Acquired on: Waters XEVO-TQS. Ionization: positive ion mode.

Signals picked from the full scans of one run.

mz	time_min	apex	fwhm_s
362.730	1.21	2.2e7	82
240.522	1.21	2.1e7	76
268.306	1.21	1.9e7	85
304.284	1.27	1.3e8	193
303.964	1.27	1.1e8	218
305.244	1.27	3.8e7	187
305.308	1.27	3.6e7	85
305.372	1.27	3.5e7	82
305.180	1.27	3.4e7	180
305.116	1.27	3.4e7	85
304.988	1.27	3.1e7	79
305.052	1.27	3.1e7	184
304.732	1.27	3.1e7	85
304.924	1.27	3.1e7	79
305.436	1.27	3.0e7	187
304.860	1.27	2.9e7	82
305.500	1.27	2.9e7	79
304.796	1.27	2.9e7	187
240.202	1.27	2.8e7	79
240.330	1.27	2.7e7	82
240.458	1.27	2.5e7	85
305.564	1.27	2.4e7	174
239.818	1.27	2.0e7	82
454.142	1.32	1.3e8	66
454.270	1.32	1.3e8	63
313.438	1.32	1.3e8	28
313.374	1.32	1.3e8	28
454.014	1.32	1.3e8	63
313.310	1.32	1.3e8	28
313.182	1.32	1.3e8	28
313.246	1.32	1.3e8	28
312.926	1.32	1.3e8	28
313.054	1.32	1.3e8	28
312.990	1.32	1.3e8	28
313.118	1.32	1.3e8	28
313.502	1.37	1.3e8	28
312.862	1.37	1.3e8	28
312.798	1.37	1.3e8	28
449.021	1.42	1.3e8	28
449.149	1.42	1.3e8	28
312.734	1.42	1.3e8	32
448.701	1.48	1.3e8	22
448.765	1.48	1.3e8	28
448.829	1.48	1.3e8	28
448.893	1.48	1.3e8	28
448.957	1.48	1.3e8	28
449.341	1.48	1.3e8	28
449.405	1.48	1.3e8	25
449.469	1.48	1.3e8	19
313.566	1.48	1.3e8	28
448.637	1.48	1.3e8	16
313.630	1.48	1.1e8	28
467.073	1.48	9.7e7	9
312.670	1.48	9.6e7	25
506.888	1.48	8.1e7	28
314.078	1.48	7.5e7	22
314.142	1.48	7.3e7	25
310.877	1.48	3.9e7	25
310.813	1.48	3.8e7	28
447.165	1.48	3.6e7	25
447.101	1.48	3.3e7	22
311.518	1.48	3.2e7	25
310.749	1.48	3.2e7	22
447.229	1.48	3.2e7	22
447.037	1.48	3.1e7	25
446.909	1.48	3.0e7	19
446.973	1.48	3.0e7	22
447.293	1.48	3.0e7	22
446.781	1.48	2.8e7	16
454.014	1.58	1.3e8	63
454.078	1.58	1.3e8	66
454.142	1.58	1.3e8	66
454.206	1.58	1.3e8	89
458.623	1.58	1.3e8	92
514.634	1.58	1.3e8	92
514.569	1.58	1.3e8	95
514.442	1.58	1.3e8	364
514.121	1.58	1.3e8	95
514.057	1.58	1.3e8	95
570.195	1.58	1.6e7	16
402.419	1.58	1.5e7	16
359.594	1.58	1.5e7	19
454.270	1.63	1.3e8	63
454.334	1.63	1.3e8	63
453.950	1.63	1.3e8	63
453.886	1.63	1.3e8	63
513.993	1.63	1.3e8	92
388.656	1.63	1.5e7	19
402.163	1.69	1.5e7	57
401.971	1.69	1.5e7	13
460.415	1.74	1.6e7	54
331.619	1.79	7.3e7	85
402.355	1.79	1.5e7	22
454.398	1.85	1.3e8	60
454.462	1.85	1.3e8	57
333.667	1.85	1.3e8	228
453.822	1.85	1.3e8	60
453.886	1.85	1.3e8	63
313.182	1.85	1.3e8	16
313.246	1.85	1.3e8	16
312.990	1.85	1.3e8	13
313.054	1.85	1.3e8	13
313.374	1.85	1.3e8	13
313.118	1.85	1.3e8	16
313.310	1.85	1.3e8	13
313.438	1.85	1.3e8	13
312.926	1.85	1.3e8	13
312.862	1.85	1.3e8	13
312.798	1.85	1.2e8	13
313.502	1.85	1.1e8	13
313.566	1.85	8.4e7	19
312.734	1.85	8.0e7	16
313.630	1.85	5.3e7	19
268.114	1.85	1.8e7	63
457.983	1.90	1.3e8	92
453.758	1.90	1.3e8	60
708.261	1.90	1.3e8	13
482.244	1.90	7.5e7	13
482.308	1.90	7.1e7	13
481.988	1.90	7.1e7	13
482.116	1.90	6.9e7	13
482.180	1.90	6.8e7	13
482.372	1.90	6.5e7	13
482.052	1.90	6.2e7	13
311.198	1.90	4.2e7	22
268.178	1.90	1.6e7	161
268.050	1.90	1.5e7	139
268.434	1.90	1.5e7	155
454.590	1.95	1.3e8	35
454.462	1.95	1.3e8	57
453.630	1.95	1.3e8	38
453.694	1.95	1.3e8	57
514.569	1.95	1.3e8	95
514.442	1.95	1.3e8	364
454.526	1.95	1.3e8	57
480.323	1.95	1.3e8	19
480.259	1.95	1.3e8	19
480.131	1.95	1.3e8	19
479.939	1.95	1.3e8	19
387.824	1.95	1.7e7	54
460.095	1.95	1.6e7	54
460.159	1.95	1.6e7	60
460.480	1.95	1.5e7	54
455.423	2.00	1.3e8	19
455.551	2.00	1.3e8	9
455.358	2.00	1.3e8	19
455.294	2.00	1.3e8	19
454.654	2.00	1.3e8	38
454.718	2.00	1.3e8	32
454.846	2.00	1.3e8	19
454.910	2.00	1.3e8	19
454.974	2.00	1.3e8	19
455.038	2.00	1.3e8	19
455.102	2.00	1.3e8	19
455.166	2.00	1.3e8	19
455.230	2.00	1.3e8	19
454.782	2.00	1.3e8	19
435.899	2.00	1.3e8	9
436.091	2.00	1.3e8	9
436.219	2.00	1.3e8	9
436.283	2.00	1.3e8	9
452.542	2.00	1.3e8	19
453.566	2.00	1.3e8	25
452.478	2.00	1.3e8	22
451.646	2.00	1.3e8	19
451.710	2.00	1.3e8	32
451.774	2.00	1.3e8	35
451.838	2.00	1.3e8	38
451.902	2.00	1.3e8	38
452.030	2.00	1.3e8	38
452.094	2.00	1.3e8	38
452.158	2.00	1.3e8	38
452.222	2.00	1.3e8	38
452.286	2.00	1.3e8	38
452.350	2.00	1.3e8	35
452.414	2.00	1.3e8	35
451.966	2.00	1.3e8	38
455.487	2.00	1.3e8	19
435.771	2.00	1.3e8	9
476.227	2.00	1.1e8	32
476.034	2.00	1.0e8	32
453.502	2.00	1.0e8	9
475.906	2.00	9.9e7	32
475.971	2.00	9.8e7	35
476.291	2.00	9.6e7	32
475.586	2.00	3.9e7	54
489.989	2.00	2.4e7	38
490.181	2.00	2.4e7	44
490.117	2.00	2.3e7	41
489.925	2.00	2.2e7	44
490.373	2.00	1.9e7	35
452.606	2.06	1.3e8	19
452.670	2.06	1.1e8	19
490.053	2.06	2.7e7	44
490.245	2.06	2.5e7	41
490.309	2.06	2.5e7	41
489.797	2.06	2.3e7	35
490.437	2.06	1.8e7	35
402.291	2.06	1.6e7	60
458.111	2.11	1.3e8	228
